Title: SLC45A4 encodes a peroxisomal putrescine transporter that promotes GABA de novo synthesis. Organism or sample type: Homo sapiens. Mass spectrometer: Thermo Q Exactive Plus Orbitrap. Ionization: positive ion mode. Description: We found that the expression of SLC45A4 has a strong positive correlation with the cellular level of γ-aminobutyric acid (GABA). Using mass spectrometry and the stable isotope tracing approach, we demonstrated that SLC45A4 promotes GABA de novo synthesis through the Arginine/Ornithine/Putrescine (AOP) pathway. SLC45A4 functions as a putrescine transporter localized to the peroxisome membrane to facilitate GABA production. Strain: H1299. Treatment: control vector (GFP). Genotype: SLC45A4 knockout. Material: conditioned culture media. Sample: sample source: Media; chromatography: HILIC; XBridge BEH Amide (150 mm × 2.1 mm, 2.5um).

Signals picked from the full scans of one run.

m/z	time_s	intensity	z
176.140	340	1.3e6	1
122.072	342	5.5e5	-
265.112	343	5.0e6	1
189.053	344	7.4e5	1
160.902	344	6.2e5	-
234.917	345	5.5e5	-
277.105	345	4.6e5	1
218.943	345	3.8e5	-
237.979	345	3.1e5	-
136.940	345	5.5e6	1
120.967	345	7.5e5	-
194.855	345	4.1e5	-
94.930	346	1.5e6	-
176.876	346	1.1e6	-
79.990	346	5.3e5	-
233.079	347	1.0e6	-
156.042	347	6.1e5	1
399.178	347	1.6e6	1
219.027	350	2.9e5	-
315.018	352	1.4e6	1
224.018	352	7.1e5	1
299.044	353	1.1e6	1
274.039	353	5.0e5	-
194.118	353	3.6e5	-
537.879	354	4.0e5	-
572.935	354	3.8e5	-
555.908	354	3.3e5	1
552.911	354	3.3e5	1
277.062	355	6.7e7	1
239.106	355	5.5e7	1
297.159	355	9.1e6	1
298.155	355	7.5e6	1
477.205	355	2.2e6	1
515.162	355	1.8e6	1
499.187	355	1.1e6	1
419.275	355	6.8e5	-
354.170	355	4.4e5	1
240.104	355	3.3e5	-
318.080	355	3.0e5	-
114.103	355	3.8e5	-
302.115	356	1.0e6	-
326.150	356	4.1e5	-
261.088	357	2.0e7	1
533.125	357	5.4e5	1
247.167	357	7.0e5	-
115.087	358	6.0e5	-
122.081	360	1.0e6	-
279.039	360	3.6e5	-
571.933	360	2.1e6	-
554.906	360	1.6e6	-
569.937	360	4.0e5	-
208.044	361	8.1e5	1
283.070	362	7.1e5	1
203.053	363	3.8e5	-
146.165	364	1.6e6	-
152.203	364	4.8e5	-
203.223	364	2.1e6	-
144.928	364	3.4e5	-
222.005	364	1.2e6	1
239.978	364	7.7e5	-
120.967	364	4.3e5	-
180.979	364	3.5e5	-
318.900	364	3.4e5	-
245.100	364	3.0e5	-
168.946	365	9.1e5	-
296.918	365	3.9e5	-
274.910	365	3.1e5	-
219.110	365	5.8e5	-
105.027	365	4.3e5	-
177.135	365	3.3e5	-
234.918	365	9.6e5	-
202.969	365	7.6e5	-
337.104	365	7.1e5	-
241.973	365	2.9e5	-
262.982	366	1.3e6	-
365.136	366	9.3e5	1
284.972	366	9.2e5	-
299.110	366	6.0e5	-
176.055	366	4.9e5	-
399.178	366	3.3e5	-
383.204	366	4.1e6	1
280.954	366	1.7e6	1
133.983	366	1.2e6	-
426.988	366	7.5e5	1
444.960	366	7.1e5	-
225.035	366	4.2e5	-
247.004	366	3.5e5	-
285.056	366	3.2e5	-
329.007	366	2.9e5	-
140.068	367	3.7e6	-
261.131	367	9.8e5	1
187.075	367	4.8e5	-
362.957	367	1.2e6	-
344.985	367	1.1e6	1
305.157	367	5.4e5	-
624.931	367	5.2e5	-
366.976	367	4.3e5	-
269.136	367	3.8e5	-
436.963	367	4.7e5	-
104.958	368	8.7e5	-
83.061	369	1.8e6	-
390.994	369	7.6e5	-
621.474	369	5.4e5	-
498.469	369	4.6e5	-
770.963	369	4.4e5	-
336.986	369	6.1e6	1
105.043	369	3.1e6	1
539.974	369	1.3e6	-
375.966	369	1.2e6	-
704.954	369	1.1e6	1
212.972	369	8.2e5	-
539.470	369	7.4e5	-
472.997	369	7.0e5	-
187.076	369	6.7e5	-
519.982	369	5.8e5	-
600.970	369	5.3e5	-
650.495	369	5.1e5	-
837.960	369	4.3e5	-
715.457	369	4.3e5	-
568.977	369	3.0e5	-
270.002	369	1.6e7	1
679.014	369	9.8e6	-
352.005	369	9.2e6	1
620.972	369	8.1e6	1
456.966	369	7.0e6	1
702.975	369	5.5e6	1
516.987	369	5.1e6	-
418.989	369	4.5e6	1
500.992	369	3.0e6	-
608.991	369	2.1e6	-
582.995	369	2.0e6	1
540.948	369	1.6e6	-
518.967	369	1.5e6	-
434.984	369	1.5e6	1
632.952	369	1.1e6	-
598.990	369	1.1e6	1
591.951	369	1.1e6	-
458.945	369	1.0e6	-
808.939	369	1.0e6	1
786.956	369	9.7e5	-
785.982	369	8.5e5	-
278.944	369	8.5e5	-
609.493	369	7.4e5	-
599.016	369	7.1e5	-
496.959	369	6.9e5	-
297.989	369	6.4e5	-
685.934	369	5.7e5	2
662.475	369	5.0e5	-
502.972	369	4.2e5	-
468.947	369	4.2e5	-
813.998	369	3.8e5	-
654.967	369	3.7e5	2
931.945	369	3.2e5	-
763.022	369	3.0e5	-
743.977	370	9.4e5	-
747.001	370	8.8e5	1
642.985	370	5.7e5	-
601.984	370	5.6e5	-
527.976	370	5.3e5	-
240.967	370	5.2e5	-
613.964	370	5.1e5	-
508.991	370	4.9e5	-
691.496	370	4.5e5	-
244.954	370	4.2e5	-
551.452	370	3.7e5	-
777.970	370	3.2e5	-
720.015	370	3.1e5	-
510.450	370	3.1e5	-
707.947	370	2.9e5	-
579.971	370	2.5e6	-
649.993	370	1.6e6	-
606.956	370	8.5e5	-
531.962	370	7.1e5	-
688.960	370	7.1e5	-
731.996	370	6.5e5	2
825.980	370	6.2e5	-
890.942	370	6.1e5	-
560.983	370	5.9e5	-
829.004	370	5.3e5	-
442.951	370	4.9e5	-
501.995	370	4.3e5	-
170.978	370	4.0e5	-
490.961	370	3.6e5	-
919.962	370	3.0e5	-
104.993	370	2.7e8	1
186.995	370	2.5e8	1
268.998	370	2.5e8	-
351.002	370	1.0e8	-
433.005	370	6.5e7	1
515.008	370	3.6e7	1
292.960	370	2.2e7	-
597.011	370	1.9e7	1
254.983	370	1.9e7	1
374.963	370	1.5e7	-
538.969	370	1.1e7	-
172.980	370	5.5e6	-
761.017	370	4.7e6	1
526.988	370	4.3e6	1
567.990	370	4.1e6	1
784.978	370	3.9e6	-
